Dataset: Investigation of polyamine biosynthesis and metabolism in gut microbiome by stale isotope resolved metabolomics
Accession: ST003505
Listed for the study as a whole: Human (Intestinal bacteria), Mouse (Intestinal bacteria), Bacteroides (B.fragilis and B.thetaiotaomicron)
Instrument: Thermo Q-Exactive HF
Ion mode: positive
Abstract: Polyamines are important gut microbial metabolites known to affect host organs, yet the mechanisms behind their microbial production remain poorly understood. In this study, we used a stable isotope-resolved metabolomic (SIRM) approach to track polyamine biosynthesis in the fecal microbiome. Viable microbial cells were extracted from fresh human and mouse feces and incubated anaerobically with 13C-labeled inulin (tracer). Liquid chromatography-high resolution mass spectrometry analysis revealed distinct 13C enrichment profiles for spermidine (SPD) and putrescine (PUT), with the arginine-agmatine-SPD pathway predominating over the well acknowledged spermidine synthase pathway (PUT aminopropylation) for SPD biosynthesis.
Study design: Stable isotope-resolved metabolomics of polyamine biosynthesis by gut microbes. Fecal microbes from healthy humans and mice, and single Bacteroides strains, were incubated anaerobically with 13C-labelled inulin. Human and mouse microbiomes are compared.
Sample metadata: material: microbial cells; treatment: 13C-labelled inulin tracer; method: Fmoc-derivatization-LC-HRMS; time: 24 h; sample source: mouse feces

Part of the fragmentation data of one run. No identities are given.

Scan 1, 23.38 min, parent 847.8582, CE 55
514.5029 100
256.9792 92
396.0183 81
147.1020 73

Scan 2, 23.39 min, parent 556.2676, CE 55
92.9071 100
429.1968 97
401.4936 88
445.4061 88
297.7617 86
52.0091 81
83.0084 73

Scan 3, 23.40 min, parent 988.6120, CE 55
844.7185 100
974.3269 74
485.0300 73
698.5099 72

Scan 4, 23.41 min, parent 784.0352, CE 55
387.2333 100
776.2230 94
331.6539 89
504.3728 84

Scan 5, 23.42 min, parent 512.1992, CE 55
321.2688 100
301.8482 90
330.8488 89
123.9432 77
66.9035 69

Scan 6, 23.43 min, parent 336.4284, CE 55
325.1368 100
182.0272 89
116.8923 82
92.9230 74

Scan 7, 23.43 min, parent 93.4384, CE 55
55.0029 100
87.6652 91

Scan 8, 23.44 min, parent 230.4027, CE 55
102.0433 100
74.9975 99
145.8879 96
151.1117 87

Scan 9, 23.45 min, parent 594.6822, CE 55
317.0555 100
200.8389 95
261.7701 90
63.0220 75

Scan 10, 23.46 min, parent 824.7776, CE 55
758.6393 100
84.4247 95
136.1095 92
70.1168 90
64.7543 89
80.4622 89
68.1230 87
70.5169 85

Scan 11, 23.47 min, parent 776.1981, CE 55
353.6995 100
77.6097 96
329.3222 96
75.1080 81
61.3699 80
68.4747 80
89.2616 78
75.4709 67

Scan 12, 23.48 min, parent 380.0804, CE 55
134.8500 100
85.3397 96
113.9764 93
89.7115 92
87.5104 91

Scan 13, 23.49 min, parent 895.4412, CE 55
869.7264 100
277.3337 98
101.9528 96
698.3860 95
209.7613 94
204.9361 87
110.1425 85
94.1145 83
246.1629 83
65.9584 70

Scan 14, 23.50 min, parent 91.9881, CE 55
74.5187 100
58.0299 98
55.1230 94
54.0862 86

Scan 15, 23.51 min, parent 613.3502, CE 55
143.1543 100
547.0199 100
216.1875 96
82.0292 96

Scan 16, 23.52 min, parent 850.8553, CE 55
378.7875 100
450.5433 88
271.1542 87
373.2705 84

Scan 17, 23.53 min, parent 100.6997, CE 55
92.0211 100
64.9520 89
57.7526 87
60.2516 87
62.2997 84
59.7780 82

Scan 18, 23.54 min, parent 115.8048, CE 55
92.4513 100
97.9874 98
108.0234 88
50.1673 73

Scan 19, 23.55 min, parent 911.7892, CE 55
859.6320 100
471.3567 85
765.0380 83
725.6634 79
517.3995 77
559.9996 77
706.9363 76
112.9066 71
119.9833 70
95.8975 65
72.0507 64

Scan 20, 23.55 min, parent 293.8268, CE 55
285.2017 100
91.9871 87
69.7318 85
92.3628 84
63.5972 84
81.4783 83
158.1682 83
67.1205 79
100.5617 75

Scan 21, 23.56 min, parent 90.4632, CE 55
74.2383 100
78.0972 98

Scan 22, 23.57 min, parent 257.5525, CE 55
92.2161 100
174.6867 92
82.4149 86
167.7980 84
53.3158 73

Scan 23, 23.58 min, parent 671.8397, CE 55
438.5289 100
185.1592 86
394.3470 86
355.6887 84

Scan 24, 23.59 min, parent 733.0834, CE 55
128.0968 100
156.4353 95
51.1235 83
76.4759 79

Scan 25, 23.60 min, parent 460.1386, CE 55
77.4387 100
170.4775 99
162.5559 94
169.1751 91
434.4313 90
59.4731 82
76.6590 79
81.8878 78

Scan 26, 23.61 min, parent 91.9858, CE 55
84.8230 100
59.3447 89
75.9402 81
88.2451 77
79.3949 77
60.1287 72
66.3161 68
50.9723 66

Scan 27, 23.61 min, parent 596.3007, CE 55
310.1165 100
577.9938 98
406.8494 95
431.2408 94
72.9083 84
51.0449 79
55.8996 78

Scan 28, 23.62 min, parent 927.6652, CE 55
701.4122 100
374.4273 88
333.0794 80
273.8257 80

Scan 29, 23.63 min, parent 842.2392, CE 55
223.8917 100
180.3828 86
64.4126 84

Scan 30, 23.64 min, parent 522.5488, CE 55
519.1057 100
216.8311 93
194.1326 89
114.1206 84

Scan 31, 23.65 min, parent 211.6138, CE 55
169.0424 100
193.0552 98
104.7538 97
106.3096 94
55.2244 89
69.3856 84
50.8356 84
58.0786 81

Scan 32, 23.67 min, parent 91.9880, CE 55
73.5443 100
64.2442 94
57.1818 85

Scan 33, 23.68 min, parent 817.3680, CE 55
366.6753 100
388.1426 87
121.9578 84
347.6988 82
210.2067 78
402.7643 72
99.0722 70

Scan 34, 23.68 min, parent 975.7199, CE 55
543.2678 100
760.2985 83
219.7587 74
78.9094 71
157.1954 65

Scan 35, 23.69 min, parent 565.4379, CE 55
507.7364 100
215.0056 75
78.0310 73
184.9963 72
60.9608 64
53.9726 63
63.9387 60

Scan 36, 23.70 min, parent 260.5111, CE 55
97.1255 100
59.2312 98
189.6178 98
205.6478 96
138.2441 95
245.7576 93
99.1940 93
63.1936 87
56.8604 86
71.5092 86
84.6669 84
61.4381 81

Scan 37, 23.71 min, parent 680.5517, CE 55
671.9977 100
147.8283 86
99.0113 81
423.8912 79
309.0085 77
99.8618 75
75.9208 71
80.0404 59

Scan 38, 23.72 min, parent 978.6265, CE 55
883.2191 100
550.1534 87
438.4171 86
966.0763 81
79.9141 74
311.1452 71

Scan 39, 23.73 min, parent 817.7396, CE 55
507.9389 100
284.5905 100
128.6899 95
163.6245 94
88.7417 91

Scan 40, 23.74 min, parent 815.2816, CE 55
755.0601 100
228.7815 75
112.8796 74
68.0233 70
